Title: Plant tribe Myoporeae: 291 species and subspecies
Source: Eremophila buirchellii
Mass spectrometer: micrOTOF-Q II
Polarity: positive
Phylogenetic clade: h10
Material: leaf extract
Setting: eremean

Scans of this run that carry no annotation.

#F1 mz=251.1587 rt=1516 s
strong (>30%): 83.047 95.014 147.080
medium (5-30%): 79.054 84.051 84.068 85.064 93.069 95.067 96.015 121.101 125.064 129.070
weak (<5%): 67.017 81.070 86.073 91.057 105.065 111.039 148.087

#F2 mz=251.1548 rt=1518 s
strong (>30%): 83.049 95.012
medium (5-30%): 79.052 80.067 85.064 91.051 93.071 96.013 105.071 121.100 125.059 125.093 129.070 147.083 148.082
weak (<5%): 81.073 86.077 107.048 119.088

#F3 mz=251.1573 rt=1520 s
strong (>30%): 83.047 95.012
medium (5-30%): 84.050 85.064 96.015 121.102 122.101 147.080
weak (<5%): 79.050 81.067 93.068 107.045 119.088 125.064 129.066 131.084 148.079 151.073

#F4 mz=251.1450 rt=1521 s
strong (>30%): 83.048 95.013
medium (5-30%): 79.054 81.028 81.072 84.052 85.064 96.015 103.065 119.087 121.103 122.104 129.072 147.080 167.106
weak (<5%): 151.076 161.087

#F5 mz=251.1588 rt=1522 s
strong (>30%): 95.013
medium (5-30%): 83.049 85.064 93.068 96.014 121.110 147.080 148.088
weak (<5%): 71.055 79.052 81.068 95.089 105.068 119.088 129.067 145.099 149.091 167.106

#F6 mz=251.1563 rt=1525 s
strong (>30%): 83.048 95.012
medium (5-30%): 79.052 81.071 84.055 85.064 91.053 93.071 96.015 103.048 119.089 121.103 147.078 148.082 151.078
weak (<5%): 58.090 67.057 86.075 97.064 105.077 107.047 107.089 125.056 130.074 132.054 167.107

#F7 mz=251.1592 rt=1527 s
strong (>30%): 83.049 95.012 147.080
medium (5-30%): 67.027 79.052 81.066 84.052 85.063 91.053 93.068 96.015 107.089 119.089 120.095 121.106 129.072 148.087 151.069 155.080 167.107
weak (<5%): 67.056 107.048

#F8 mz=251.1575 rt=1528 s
strong (>30%): 83.048 95.011
medium (5-30%): 79.057 81.032 81.069 85.064 96.017 97.023 97.062 121.100 132.071 147.081
weak (<5%): 84.072 93.067 95.084 105.080 119.053 119.091

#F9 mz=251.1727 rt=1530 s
strong (>30%): 95.013
medium (5-30%): 83.048 84.050 85.063 93.067 96.017 121.096 147.080 151.071
weak (<5%): 55.054 69.031 81.070 129.074 133.067

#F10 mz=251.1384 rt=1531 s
strong (>30%): 83.048 95.013
medium (5-30%): 84.052 85.062 91.054 93.067 96.020 107.044 111.070 119.084 121.102 125.058 135.115 147.080 148.082
weak (<5%): 67.052 69.039 79.052 105.070 129.068 132.050 175.107

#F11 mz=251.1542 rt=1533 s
strong (>30%): 83.049 95.012
medium (5-30%): 81.068 84.051 85.063 93.069 96.018 107.048 119.086 121.101 129.073 147.081 148.077 151.070 167.105
weak (<5%): 97.015 174.133

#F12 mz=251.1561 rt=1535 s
strong (>30%): 83.049 95.012
medium (5-30%): 79.054 81.068 85.064 96.017 119.085 121.104 147.080 148.081 168.114 193.098
weak (<5%): 84.051 91.053 129.097 131.086 133.060
